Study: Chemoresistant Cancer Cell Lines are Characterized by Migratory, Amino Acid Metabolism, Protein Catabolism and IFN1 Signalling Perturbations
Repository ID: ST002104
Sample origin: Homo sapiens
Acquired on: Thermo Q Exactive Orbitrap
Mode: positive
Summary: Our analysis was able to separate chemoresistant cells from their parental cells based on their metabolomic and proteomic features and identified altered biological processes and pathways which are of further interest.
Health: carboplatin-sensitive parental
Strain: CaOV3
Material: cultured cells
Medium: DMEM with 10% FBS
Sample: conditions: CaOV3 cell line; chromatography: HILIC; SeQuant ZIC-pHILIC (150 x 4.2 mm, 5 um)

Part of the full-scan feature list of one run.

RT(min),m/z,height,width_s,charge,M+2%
27.45,100.1125,1.5e6,37,-,-
27.46,400.2441,3.9e6,41,-,-
27.46,353.2070,9.7e5,30,-,-
27.48,113.3347,2.2e6,37,-,-
27.48,227.6772,1.7e6,25,-,-
27.51,222.1489,1.2e6,24,-,-
27.52,725.5720,1.4e6,20,-,-
27.52,227.1389,1.3e6,5,-,-
27.52,470.4393,1.3e6,20,-,-
27.54,475.3257,5.2e6,27,-,-
27.54,453.4103,3.5e6,35,-,-
27.54,453.2399,2.2e6,5,-,-
27.54,453.4638,1.3e6,5,-,-
27.55,453.2776,3.5e6,39,-,-
27.57,498.4016,5.5e6,37,1,-
27.57,272.2333,4.2e6,41,-,-
27.57,453.2580,1.9e6,8,-,-
27.58,682.5201,3.9e6,32,-,-
27.58,724.5694,2.7e6,22,-,-
27.58,679.6312,1.5e6,33,-,-
27.58,454.8480,1.2e6,16,-,-
27.60,122.0965,1.1e6,16,-,-
27.61,702.4963,2.8e6,25,-,-
27.66,341.7639,5.4e6,45,-,-
27.66,351.7519,1.8e6,15,-,-
27.66,227.2125,1.1e6,6,-,-
27.69,340.1909,1.5e6,9,-,-
27.69,227.1381,1.4e6,7,-,-
27.70,701.4930,6.0e6,25,-,-
27.70,462.3515,2.4e6,11,2,-
27.70,340.3025,1.8e6,15,-,-
27.70,461.8575,1.7e6,26,-,-
27.72,476.3288,1.6e6,9,-,-
27.72,113.0710,1.1e6,23,-,-
27.72,343.3063,1.1e6,15,-,-
27.73,453.2372,1.4e6,7,-,-
27.78,351.2504,3.7e6,23,-,-
27.82,340.2251,1.5e6,7,-,-
27.84,276.7278,2.3e6,21,2,-
27.92,373.2332,2.5e6,30,1,-
27.93,145.0011,1.1e6,8,-,-
27.98,502.7114,2.9e6,42,-,-
27.98,171.1130,2.2e6,43,-,-
27.98,144.9728,1.3e6,6,-,-
27.99,144.9597,1.3e6,7,-,-
28.01,500.7135,1.4e6,37,-,-
28.01,591.6443,1.0e6,21,-,-
28.05,504.7095,2.5e6,36,-,-
28.07,144.9632,2.2e6,6,-,-
28.07,760.5841,1.1e6,76,-,-
28.07,506.7080,1.1e6,56,-,-
28.07,146.9609,1.0e6,6,-,-
28.19,372.7511,9.9e5,7,-,-
28.27,147.0763,1.0e6,65,-,-
28.27,156.0767,9.9e5,53,-,-
28.28,112.0871,3.4e6,42,-,-
28.28,144.9663,2.1e6,7,-,-
28.30,146.9580,1.3e6,4,-,-
28.31,145.0011,3.2e6,9,-,-
28.31,144.9602,2.9e6,5,-,-
28.31,146.9996,1.3e6,7,-,-
28.37,145.0045,4.7e6,5,-,-
28.37,147.0028,2.2e6,4,-,-
28.37,217.0334,1.6e6,29,-,-
28.37,303.9679,1.4e6,24,-,-
28.39,215.0354,3.3e6,32,-,-
28.39,145.0307,1.7e6,11,-,-
28.46,146.9961,2.6e6,15,-,-
28.46,234.0771,2.6e6,97,-,-
28.46,305.9662,1.1e6,38,-,-
28.48,144.9338,2.0e6,17,-,-
28.48,291.0955,1.1e6,26,-,-
28.49,144.9599,4.0e6,5,-,-
28.51,145.0077,1.7e6,12,-,-
28.54,233.9240,1.4e6,10,-,-
28.54,412.7827,9.5e5,28,-,-
28.57,146.9641,1.9e6,13,-,-
28.63,332.1220,2.6e6,42,-,-
28.71,224.9144,1.8e6,38,-,-
28.71,146.9322,1.7e6,18,-,-
28.72,146.9554,1.7e6,5,-,-
28.74,147.0278,2.1e6,17,-,-
28.74,331.1272,1.3e6,13,-,-
28.75,147.0037,3.3e6,15,-,-
28.75,322.8276,9.9e5,12,-,-
28.78,289.0971,2.2e6,44,-,-
28.78,146.9737,1.9e6,7,-,-
28.80,129.9581,1.1e6,57,-,-
28.81,144.9339,2.8e6,15,-,-
28.84,144.9631,6.2e6,5,-,-
28.86,123.9645,6.0e6,82,-,-
28.87,144.9364,4.3e6,18,-,-
28.87,246.8764,2.8e6,77,-,-
28.87,146.9632,2.7e6,5,-,-
28.87,104.9590,2.0e6,51,-,-
28.87,146.9336,1.8e6,55,-,-
28.87,419.0564,1.8e6,32,-,-
28.89,242.8806,4.9e6,87,-,-
28.89,238.9148,2.3e6,96,-,-
28.89,210.8988,1.8e6,97,-,-
28.90,144.9595,6.0e6,5,-,-
28.90,146.9581,2.7e6,9,-,-
28.90,212.8972,1.6e6,57,-,-
28.92,475.3260,2.3e6,52,-,-
28.92,515.2658,9.4e5,25,-,-
28.95,145.0304,3.7e6,20,-,-
28.97,131.9616,2.0e6,61,-,-
28.98,244.8786,6.9e6,87,-,-
29.00,146.9960,3.2e6,50,-,-
29.00,146.9621,3.1e6,7,-,-
29.00,335.8092,2.9e6,36,-,-
29.00,291.0956,9.8e5,16,-,-
29.01,226.9127,1.7e6,32,-,-
29.03,330.1237,5.6e6,58,-,-
29.03,147.9775,5.4e6,87,-,-
29.03,331.8133,2.9e6,73,-,-
29.04,333.8111,4.1e6,85,-,-
29.04,147.0260,2.0e6,24,-,-
29.04,146.9355,1.7e6,7,-,-
29.07,147.0060,1.6e6,10,-,-
29.07,421.0550,1.4e6,48,-,-
29.09,147.0014,3.6e6,6,-,-
29.10,106.9570,1.2e6,52,-,-
29.12,322.8274,1.0e6,6,-,-
29.13,144.9335,2.9e6,14,-,-
29.15,145.0270,4.4e6,13,-,-
29.18,145.0147,1.1e6,11,-,-
29.19,146.9614,2.6e6,6,-,-
29.22,151.8616,1.4e6,69,-,-
29.24,144.9583,4.0e6,13,-,-
29.24,147.0292,1.5e6,9,-,-
29.27,144.9363,4.0e6,16,-,-
29.27,420.7463,1.4e6,39,-,-
29.28,144.9666,3.9e6,13,-,-
29.28,351.2510,9.4e5,10,-,-
29.32,144.9521,1.1e6,18,-,-
29.35,133.9597,1.5e6,56,-,-
29.36,426.7401,1.0e6,72,-,-
29.36,147.0762,1.0e6,24,-,-
29.39,144.1023,1.2e6,13,-,-
29.39,145.8704,9.7e5,6,-,-
29.41,145.0104,1.2e6,15,-,-
29.42,144.9566,2.1e6,8,-,-
29.50,146.9357,1.1e6,5,-,-
29.51,145.0051,6.3e6,5,-,-
29.51,146.9602,3.7e6,13,-,-
29.51,147.0037,2.9e6,5,-,-
29.53,145.0281,3.5e6,22,-,-
29.53,147.0268,1.5e6,33,-,-
29.53,513.6754,1.3e6,58,-,-
29.57,144.9663,3.6e6,5,-,-
29.57,146.9639,1.6e6,11,-,-
29.57,153.8594,1.1e6,58,-,-
29.59,422.7442,2.8e6,93,-,-
29.60,145.0316,2.0e6,5,-,-
29.68,144.9583,5.0e6,5,-,-
29.68,424.7421,2.3e6,75,-,-
29.68,146.9560,2.1e6,6,-,-
29.68,233.9544,9.4e5,5,-,-
29.69,147.0010,3.5e6,13,-,-
29.69,146.9680,2.2e6,8,-,-
29.71,233.9241,1.6e6,13,-,-
29.74,146.9335,1.3e6,27,-,-
29.77,146.9587,3.8e6,5,-,-
29.77,146.9963,3.7e6,5,-,-
29.77,145.0069,3.3e6,7,-,-
29.77,214.0908,9.8e5,27,-,-
29.83,144.9665,5.3e6,16,-,-
29.86,145.0044,4.4e6,7,-,-
29.86,147.0251,1.3e6,14,-,-
29.89,146.9737,1.3e6,6,-,-
29.92,147.0017,2.3e6,11,-,-
29.94,146.9576,2.1e6,4,-,-
30.01,145.0261,2.3e6,9,-,-
30.04,233.9393,1.2e6,18,-,-
30.09,146.9608,2.2e6,31,-,-
30.10,146.9738,1.3e6,14,-,-
30.12,144.9590,4.0e6,5,-,-
30.12,144.9667,3.1e6,10,-,-
30.12,145.0293,2.4e6,15,-,-
30.24,144.9379,2.1e6,19,-,-
30.27,233.9242,1.3e6,13,-,-
30.29,233.9393,1.1e6,11,-,-
30.35,145.0070,2.1e6,10,-,-
30.42,145.0010,5.7e6,17,-,-
30.42,144.9668,3.1e6,11,-,-
30.42,145.0253,1.7e6,14,-,-
30.45,144.9601,3.6e6,13,-,-
30.45,146.9329,9.4e5,87,-,-
30.47,233.9240,1.0e6,8,-,-
30.56,145.0048,4.2e6,9,-,-
30.56,147.0038,2.0e6,12,-,-
30.56,144.9551,1.3e6,7,-,-
30.56,235.9378,1.3e6,15,-,-
30.56,147.0268,1.2e6,39,-,-
30.56,233.9392,1.1e6,21,-,-
30.56,95.0605,9.5e5,7,-,-
30.59,351.2506,1.4e6,81,2,-
30.62,144.9591,1.7e6,10,-,-
30.72,145.0049,3.1e6,6,-,-
